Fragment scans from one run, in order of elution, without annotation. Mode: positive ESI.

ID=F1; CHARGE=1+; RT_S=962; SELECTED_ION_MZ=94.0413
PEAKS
(94.0414 999) / (66.0465 149) / (65.0386 13) / (92.0578 5)

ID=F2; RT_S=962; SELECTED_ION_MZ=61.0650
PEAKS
(61.0649 999) / (61.0398 358) / (61.0479 214) / (61.0843 139) / (61.0107 11)

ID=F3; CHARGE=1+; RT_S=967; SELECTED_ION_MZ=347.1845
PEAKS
(347.1833 999) / (329.1737 284) / (283.1690 156) / (301.1796 147) / (329.1382 104) / (311.1646 88) / (287.1643 82) / (269.1530 68) /
(241.1586 66) / (259.1692 61) / (301.1435 61) / (259.1325 59) / (329.2104 55) / (243.1376 54) / (149.0962 53) / (161.0959 51) /
(175.1119 51) / (121.1013 47)

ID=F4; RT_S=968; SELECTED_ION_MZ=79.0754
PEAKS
(63.9979 999) / (61.0108 329) / (62.0186 77) / (62.9900 42)

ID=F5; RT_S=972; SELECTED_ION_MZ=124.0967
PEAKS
(82.0732 999) / (96.0442 638) / (59.9303 615) / (64.0876 571) / (106.9873 518) / (106.0749 499)

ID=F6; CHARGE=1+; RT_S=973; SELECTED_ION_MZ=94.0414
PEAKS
(94.0414 999) / (66.0465 130) / (53.0388 13) / (92.0576 12)

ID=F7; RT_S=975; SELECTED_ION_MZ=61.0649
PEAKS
(61.0650 999) / (61.0399 284) / (61.0479 170) / (61.0871 11) / (61.0108 8)

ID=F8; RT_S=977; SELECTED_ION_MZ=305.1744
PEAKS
(305.1731 999) / (263.1639 396) / (287.1636 307) / (259.1693 187) / (245.1538 181) / (287.2005 148) / (269.1532 130) / (259.1329 111) /
(241.1588 108) / (287.1266 105) / (199.1484 93) / (109.1013 92) / (173.1324 85) / (161.0960 82) / (269.1899 79) / (119.0855 79) /
(245.1157 77) / (231.1379 73)

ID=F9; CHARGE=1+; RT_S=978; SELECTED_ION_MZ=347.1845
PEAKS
(347.1832 999) / (329.1739 273) / (301.1795 216) / (283.1688 160) / (311.1641 102) / (287.1634 101) / (329.2107 79) / (227.1429 77) /
(255.1746 74) / (241.1587 74) / (329.1370 72) / (269.1532 69) / (301.1425 65) / (95.0855 62) / (189.0909 61) / (135.0803 60) /
(175.1117 59) / (123.0803 57)

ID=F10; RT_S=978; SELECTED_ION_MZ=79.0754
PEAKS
(63.9979 999) / (61.0108 343) / (62.0186 71) / (62.9901 34)

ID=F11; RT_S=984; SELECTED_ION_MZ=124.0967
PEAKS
(109.9671 999) / (96.0808 902) / (106.0748 787) / (82.0733 734) / (56.0496 708) / (59.9305 678) / (55.0186 529) / (73.9932 461)

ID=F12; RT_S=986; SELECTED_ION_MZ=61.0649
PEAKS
(61.0649 999) / (61.0398 283) / (61.0479 139) / (61.0871 8) / (61.0109 6)

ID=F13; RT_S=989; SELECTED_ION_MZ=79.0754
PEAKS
(63.9979 999) / (61.0108 355) / (62.0186 86) / (62.9900 38)

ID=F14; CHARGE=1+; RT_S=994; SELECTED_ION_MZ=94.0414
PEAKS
(94.0414 999) / (66.0465 133) / (53.0388 16) / (65.0388 16) / (54.0421 9)

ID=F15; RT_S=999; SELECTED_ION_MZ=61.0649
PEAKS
(61.0649 999) / (61.0398 264) / (61.0479 129) / (61.0870 7)

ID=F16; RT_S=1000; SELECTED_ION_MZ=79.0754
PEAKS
(63.9979 999) / (61.0108 315) / (62.0186 89) / (62.9900 35)

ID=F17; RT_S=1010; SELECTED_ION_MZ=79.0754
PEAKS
(63.9979 999) / (61.0108 376) / (62.0186 82) / (62.9901 35)

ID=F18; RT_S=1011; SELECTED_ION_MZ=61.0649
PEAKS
(61.0650 999) / (61.0398 270) / (61.0872 6)

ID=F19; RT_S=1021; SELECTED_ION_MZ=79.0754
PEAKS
(63.9979 999) / (61.0108 363) / (62.0187 78) / (62.9900 37)

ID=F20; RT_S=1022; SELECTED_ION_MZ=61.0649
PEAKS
(61.0649 999) / (61.0398 264) / (61.0871 8)

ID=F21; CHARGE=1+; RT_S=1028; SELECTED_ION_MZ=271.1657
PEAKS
(271.1673 999) / (225.1637 58) / (211.1481 49) / (229.1587 47) / (225.1277 42) / (253.1589 39) / (183.1168 39) / (95.0856 36) /
(197.1327 36) / (211.1118 30) / (119.0856 29) / (171.1169 29) / (81.0699 29) / (243.1741 29) / (159.1170 28) / (109.1014 27) /
(187.1116 26) / (253.1953 25)

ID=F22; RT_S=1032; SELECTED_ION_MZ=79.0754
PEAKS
(63.9979 999) / (61.0108 328) / (62.0186 88) / (62.9901 42)

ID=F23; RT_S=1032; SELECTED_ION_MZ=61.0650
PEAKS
(61.0650 999) / (61.0398 262) / (61.0107 5)

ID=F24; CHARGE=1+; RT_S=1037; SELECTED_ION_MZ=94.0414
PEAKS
(94.0415 999) / (66.0465 151) / (53.0389 31)

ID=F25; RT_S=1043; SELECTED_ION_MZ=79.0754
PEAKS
(63.9979 999) / (61.0108 358) / (62.0186 70) / (62.9901 26)

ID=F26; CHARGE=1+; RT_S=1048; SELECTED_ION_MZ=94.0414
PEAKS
(94.0414 999) / (66.0465 153) / (92.0574 23) / (74.0980 13) / (67.0542 11)

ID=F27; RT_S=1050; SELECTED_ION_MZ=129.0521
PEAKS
(112.0758 999) / (69.0700 905) / (86.0966 884) / (101.0596 491) / (83.0855 421) / (84.9676 306) / (88.0592 303) / (59.0491 302) /
(70.0899 291) / (80.9303 289) / (58.0013 255)

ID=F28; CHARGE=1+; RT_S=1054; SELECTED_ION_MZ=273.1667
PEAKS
(273.1670 999) / (255.1743 23) / (255.1381 22) / (227.1428 21) / (171.1168 20) / (213.1643 19) / (227.1794 18) / (213.1276 17) /
(215.1434 16) / (217.1221 16) / (135.0807 16) / (159.1168 14) / (95.0856 13) / (199.1120 13) / (189.1277 12) / (149.1326 12) /
(69.0699 12) / (231.1376 12)

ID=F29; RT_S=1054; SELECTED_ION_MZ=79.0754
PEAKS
(63.9979 999) / (61.0108 329) / (62.0186 83) / (62.9901 35)

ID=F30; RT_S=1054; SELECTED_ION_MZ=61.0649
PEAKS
(61.0650 999) / (61.0398 228)

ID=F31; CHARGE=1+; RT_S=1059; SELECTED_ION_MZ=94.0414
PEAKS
(94.0414 999) / (66.0466 171) / (92.0577 19) / (53.0389 14) / (67.0289 12)

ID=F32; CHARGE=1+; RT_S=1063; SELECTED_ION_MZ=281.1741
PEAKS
(281.1732 999) / (137.0598 859) / (249.1484 485) / (223.1327 411) / (263.1639 336) / (203.1433 289) / (221.1535 232) / (107.0855 208) /
(267.1585 198) / (235.1694 186) / (185.1324 149) / (175.1480 147) / (109.1014 141) / (111.0444 131) / (95.0856 130) / (239.1429 118) /
(81.0699 118) / (245.1535 114)

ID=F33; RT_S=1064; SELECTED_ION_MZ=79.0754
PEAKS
(63.9979 999) / (61.0108 333) / (62.0186 90) / (62.9900 30)

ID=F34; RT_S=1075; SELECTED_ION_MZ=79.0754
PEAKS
(63.9979 999) / (61.0108 334) / (62.0186 66) / (62.9900 30)

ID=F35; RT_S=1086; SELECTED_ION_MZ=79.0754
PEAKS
(63.9979 999) / (61.0108 300) / (62.0186 84) / (62.9900 36)

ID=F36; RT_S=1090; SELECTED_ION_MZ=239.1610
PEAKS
(239.1618 999) / (89.0597 128) / (225.0430 127) / (95.0855 106) / (197.1324 105) / (179.1430 103) / (183.1169 94) / (221.1327 88) /
(123.1168 85) / (221.1531 83) / (109.1012 80) / (221.1164 74) / (165.1274 73) / (211.1481 72) / (133.1012 72) / (203.1425 65) /
(81.0699 65) / (169.1009 64)

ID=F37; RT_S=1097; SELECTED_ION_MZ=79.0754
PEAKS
(63.9979 999) / (61.0108 306) / (62.0186 84) / (62.9901 30)

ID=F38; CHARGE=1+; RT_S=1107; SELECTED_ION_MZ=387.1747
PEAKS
(120.9873 999) / (311.1591 300) / (329.1695 106) / (118.9716 94) / (331.1301 65) / (387.1759 23) / (175.0158 22)

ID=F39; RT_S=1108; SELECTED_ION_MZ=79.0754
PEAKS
(63.9979 999) / (61.0108 309) / (62.0186 87) / (62.9901 26)

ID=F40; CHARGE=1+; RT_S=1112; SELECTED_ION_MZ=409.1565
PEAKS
(313.1746 999) / (409.1568 979) / (118.9716 666) / (120.9873 244) / (311.1591 75) / (142.9693 45)

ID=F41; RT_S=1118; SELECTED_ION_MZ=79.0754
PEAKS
(63.9979 999) / (61.0108 354) / (62.0186 86) / (62.9901 33)

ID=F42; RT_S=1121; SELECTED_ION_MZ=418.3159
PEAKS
(207.0241 999) / (208.0274 394) / (209.0397 86) / (318.1364 73) / (135.1170 49) / (210.0433 35) / (317.1333 26)

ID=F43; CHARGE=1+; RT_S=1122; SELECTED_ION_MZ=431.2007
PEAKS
(355.1852 999) / (165.0135 427) / (162.9978 231) / (120.9873 96) / (373.1957 87) / (311.1589 29)

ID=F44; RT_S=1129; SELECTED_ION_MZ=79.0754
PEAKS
(63.9979 999) / (61.0108 375) / (62.0186 88) / (62.9901 29)

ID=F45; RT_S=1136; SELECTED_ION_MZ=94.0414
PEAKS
(94.0414 999) / (66.0465 150) / (65.0388 23)

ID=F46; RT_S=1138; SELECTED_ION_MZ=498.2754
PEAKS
(378.2329 999) / (187.0577 848) / (188.0611 284) / (377.2295 212) / (498.2777 212) / (143.0316 179) / (185.0421 137) / (358.2042 70) /
(162.9980 61) / (356.1886 52) / (186.0453 46) / (144.0350 39) / (334.2060 32) / (207.0093 27) / (165.0134 27) / (422.2594 27) /
(231.0834 26) / (135.1166 23)

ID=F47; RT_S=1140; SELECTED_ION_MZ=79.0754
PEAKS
(63.9979 999) / (61.0108 316) / (62.0186 81) / (62.9900 33)

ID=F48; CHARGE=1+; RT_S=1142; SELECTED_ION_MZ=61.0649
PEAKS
(61.0649 999) / (61.0398 156) / (61.0871 7)

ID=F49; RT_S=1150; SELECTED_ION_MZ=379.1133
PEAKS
(311.1262 999) / (142.9387 349) / (90.9767 42) / (364.9844 22) / (346.9733 21) / (361.2169 20)

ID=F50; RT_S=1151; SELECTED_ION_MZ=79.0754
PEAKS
(63.9979 999) / (61.0108 324) / (62.0186 80)

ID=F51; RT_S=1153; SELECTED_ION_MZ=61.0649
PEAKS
(61.0650 999) / (61.0398 145) / (61.0843 128)

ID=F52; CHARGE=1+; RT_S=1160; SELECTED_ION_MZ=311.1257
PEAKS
(142.9386 999) / (311.1260 436) / (207.1525 33)

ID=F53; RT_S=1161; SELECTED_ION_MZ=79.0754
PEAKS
(63.9979 999) / (61.0108 341) / (62.0187 83) / (62.9900 27)

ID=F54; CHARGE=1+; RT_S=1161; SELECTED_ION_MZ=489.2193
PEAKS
(421.2322 999) / (321.1432 309) / (146.9818 102) / (90.9767 61) / (158.9639 48) / (221.0548 48) / (216.9228 41) / (203.0443 40) /
(80.9478 33) / (217.1176 31) / (226.9519 27)

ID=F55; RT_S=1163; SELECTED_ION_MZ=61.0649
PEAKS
(61.0650 999) / (61.0843 129) / (61.0398 123)

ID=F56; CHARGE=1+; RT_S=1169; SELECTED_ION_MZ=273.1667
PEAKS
(273.1670 999) / (255.1740 132) / (227.1795 8) / (90.9767 6)

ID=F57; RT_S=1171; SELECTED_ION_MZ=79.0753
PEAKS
(63.9979 999) / (61.0108 330) / (62.0186 72) / (62.9901 43)

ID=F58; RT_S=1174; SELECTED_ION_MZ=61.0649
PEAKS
(61.0650 999) / (61.0843 166) / (61.0398 118)

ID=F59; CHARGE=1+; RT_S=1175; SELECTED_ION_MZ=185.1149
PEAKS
(185.1152 999) / (143.0857 141) / (157.1013 117) / (71.0493 52) / (173.9386 49) / (79.1042 46) / (79.9732 45) / (128.8356 44) /
(78.0672 44) / (167.1071 43)

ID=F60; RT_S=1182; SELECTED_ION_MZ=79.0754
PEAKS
(63.9979 999) / (61.0108 354) / (62.0186 85) / (62.9901 41)

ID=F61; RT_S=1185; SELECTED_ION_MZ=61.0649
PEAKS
(61.0650 999) / (61.0843 138) / (61.0398 122)

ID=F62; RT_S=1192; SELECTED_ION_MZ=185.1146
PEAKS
(185.1151 999) / (143.0859 96) / (171.0148 59) / (139.0424 57) / (121.1014 56) / (167.0703 39) / (85.9696 38) / (57.0702 38) /
(158.0672 36) / (86.1141 36) / (167.8937 33) / (94.9583 33)

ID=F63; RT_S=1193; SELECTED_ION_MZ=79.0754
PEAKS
(63.9979 999) / (61.0108 328) / (62.0186 92) / (62.9900 35)

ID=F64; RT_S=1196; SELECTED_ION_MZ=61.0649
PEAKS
(61.0650 999) / (61.0843 208) / (61.0398 126)

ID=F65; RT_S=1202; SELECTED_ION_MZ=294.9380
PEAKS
(90.9768 999) / (158.9643 426) / (109.1015 138) / (201.1634 108) / (214.0085 97) / (111.8905 96) / (111.8956 96) / (200.1879 92) /
(157.1516 89) / (94.1224 89) / (106.0908 87) / (50.0612 85) / (208.8540 81)

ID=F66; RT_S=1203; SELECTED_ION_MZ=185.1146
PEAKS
(185.1151 999) / (139.0422 69) / (92.9097 46) / (143.0854 40) / (53.0559 38) / (157.1012 35) / (144.9293 31) / (149.0955 31)

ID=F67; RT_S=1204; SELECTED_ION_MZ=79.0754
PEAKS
(63.9979 999) / (61.0108 330) / (62.0186 93) / (62.9900 32)

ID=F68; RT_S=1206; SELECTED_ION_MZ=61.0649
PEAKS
(61.0650 999) / (61.0843 209) / (61.0398 110)

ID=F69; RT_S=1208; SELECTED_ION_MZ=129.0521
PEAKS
(129.0523 999) / (101.0595 921) / (86.0965 835) / (69.0699 765) / (59.0494 656) / (92.0318 549)

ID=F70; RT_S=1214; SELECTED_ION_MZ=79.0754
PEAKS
(63.9979 999) / (61.0108 347) / (62.0187 88) / (62.9901 44)

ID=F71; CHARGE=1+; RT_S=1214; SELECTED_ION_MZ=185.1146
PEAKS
(185.1151 999) / (157.1012 49) / (57.0700 47) / (77.8962 38) / (89.9499 34) / (139.1122 32)

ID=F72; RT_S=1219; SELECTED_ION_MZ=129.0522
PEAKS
(112.0758 999) / (129.0522 644) / (74.0964 536) / (86.0966 505) / (78.0274 393)

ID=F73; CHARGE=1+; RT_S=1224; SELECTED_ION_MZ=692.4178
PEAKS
(149.0598 999) / (451.1422 541) / (219.1744 331) / (107.0492 318) / (226.9516 152) / (303.0893 138) / (205.1224 131) / (216.9227 123) /
(297.1122 62) / (90.9767 37) / (158.9642 33) / (163.1119 23) / (345.0996 21)

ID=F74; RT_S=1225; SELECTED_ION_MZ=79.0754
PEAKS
(63.9979 999) / (61.0108 384) / (62.0187 82) / (62.9900 33)

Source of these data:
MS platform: Q Exactive HF
Sample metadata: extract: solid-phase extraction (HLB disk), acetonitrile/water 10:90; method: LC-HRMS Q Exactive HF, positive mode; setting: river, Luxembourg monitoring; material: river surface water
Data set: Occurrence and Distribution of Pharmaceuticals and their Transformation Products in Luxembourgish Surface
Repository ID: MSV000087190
